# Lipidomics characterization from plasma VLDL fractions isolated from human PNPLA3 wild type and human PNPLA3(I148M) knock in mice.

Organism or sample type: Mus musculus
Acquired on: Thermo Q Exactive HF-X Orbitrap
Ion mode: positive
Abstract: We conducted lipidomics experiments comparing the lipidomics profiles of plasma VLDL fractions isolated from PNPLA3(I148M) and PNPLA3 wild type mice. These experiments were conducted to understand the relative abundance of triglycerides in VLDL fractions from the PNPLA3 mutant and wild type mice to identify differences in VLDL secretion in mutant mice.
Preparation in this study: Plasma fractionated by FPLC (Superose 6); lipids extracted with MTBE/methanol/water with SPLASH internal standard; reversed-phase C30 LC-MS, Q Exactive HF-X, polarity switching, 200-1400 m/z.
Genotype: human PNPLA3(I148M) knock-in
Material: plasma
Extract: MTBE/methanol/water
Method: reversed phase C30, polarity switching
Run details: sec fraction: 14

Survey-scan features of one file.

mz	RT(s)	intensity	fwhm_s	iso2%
432.2383	1217	1.4e5	10	-
408.3324	1217	1.4e5	11	-
475.3938	1217	1.3e5	4	-
293.1968	1217	1.3e5	6	-
849.6948	1218	4.3e5	15	-
443.3344	1218	3.3e5	186	-
372.2802	1218	2.0e5	53	-
766.7178	1218	1.6e5	13	-
915.7767	1218	1.6e5	11	-
407.3348	1218	1.6e5	54	-
406.2929	1218	1.5e5	30	-
281.2334	1218	1.3e5	47	-
331.2091	1219	1.9e5	38	-
204.1595	1219	1.9e5	249	-
948.7882	1219	1.8e5	10	-
263.1492	1219	1.8e5	112	-
430.3643	1219	1.7e5	94	-
343.2456	1219	1.3e5	24	-
272.1855	1219	1.7e5	10	-
215.1755	1219	1.6e5	132	-
212.1757	1219	1.5e5	42	-
204.1241	1219	1.5e5	33	-
291.2537	1219	1.5e5	10	-
360.1803	1219	1.4e5	12	-
293.2087	1219	1.4e5	6	-
245.1609	1219	1.3e5	11	-
335.9781	1219	1.1e5	10	-
965.7932	1220	3.3e5	8	-
243.1815	1220	1.9e5	32	-
224.1501	1220	1.6e5	443	-
229.1659	1221	3.0e5	103	-
949.7269	1221	3.0e5	5	-
619.5963	1221	2.6e5	91	-
761.6722	1221	1.9e5	14	-
301.1262	1221	1.5e5	14	-
765.7194	1221	1.3e5	4	-
438.2278	1221	1.3e5	9	-
220.1057	1221	1.3e5	13	-
875.7564	1222	1.8e5	7	-
276.1566	1222	1.4e5	8	-
278.2689	1222	1.4e5	11	-
563.5335	1222	1.3e5	9	-
285.1921	1222	1.3e5	6	-
261.1961	1222	1.3e5	18	-
518.2598	1222	1.3e5	6	-
270.1559	1222	1.2e5	22	-
917.6989	1223	2.2e5	8	-
686.6559	1223	1.5e5	14	-
329.1569	1223	1.4e5	21	-
549.5367	1223	1.3e5	7	-
628.4996	1224	1.7e5	4	-
365.1923	1224	1.7e5	27	-
279.1438	1224	1.4e5	43	-
367.1707	1225	1.2e5	6	-
882.7542	1226	1.6e5	4	-
723.5195	1226	1.3e5	9	-
327.3005	1226	1.3e5	7	-
432.2806	1226	1.8e5	47	-
868.7401	1227	3.4e5	6	-
313.1982	1227	1.8e5	45	-
278.1601	1227	1.7e5	8	-
453.3981	1227	1.7e5	39	-
1071.9394	1227	1.5e5	33	-
251.1252	1228	1.8e5	25	-
323.1452	1229	1.9e5	302	-
240.1453	1229	1.9e5	172	-
967.7156	1229	1.7e5	3	-
311.2078	1229	1.7e5	9	-
689.6921	1229	1.5e5	9	-
207.1492	1229	1.3e5	12	-
973.8028	1230	2.4e5	10	-
908.7710	1230	2.3e5	9	-
224.7792	1230	1.9e5	47	-
425.2871	1230	1.8e5	28	-
321.2642	1230	1.7e5	28	-
210.1794	1230	1.6e5	16	-
832.7398	1231	2.8e5	8	-
268.1761	1231	2.3e5	252	-
951.8860	1231	2.2e5	4	-
320.2558	1231	1.8e5	50	-
221.1758	1231	1.8e5	41	-
875.7572	1231	1.7e5	14	-
278.2690	1231	1.6e5	7	-
225.2073	1231	1.4e5	18	-
258.1561	1231	1.3e5	15	-
354.2848	1231	1.2e5	8	-
941.7019	1232	3.5e5	6	-
717.6141	1232	2.2e5	142	-
230.1873	1232	2.1e5	7	-
746.6609	1232	2.0e5	14	-
272.1856	1232	1.3e5	7	-
973.8677	1233	3.8e5	8	-
686.4398	1233	1.8e5	14	-
563.5339	1233	1.6e5	15	-
255.0750	1233	2.4e5	180	-
972.8022	1233	2.0e5	7	-
291.2539	1233	1.5e5	14	-
414.2699	1233	1.4e5	16	-
735.6380	1233	1.4e5	11	-
261.1962	1233	1.4e5	14	-
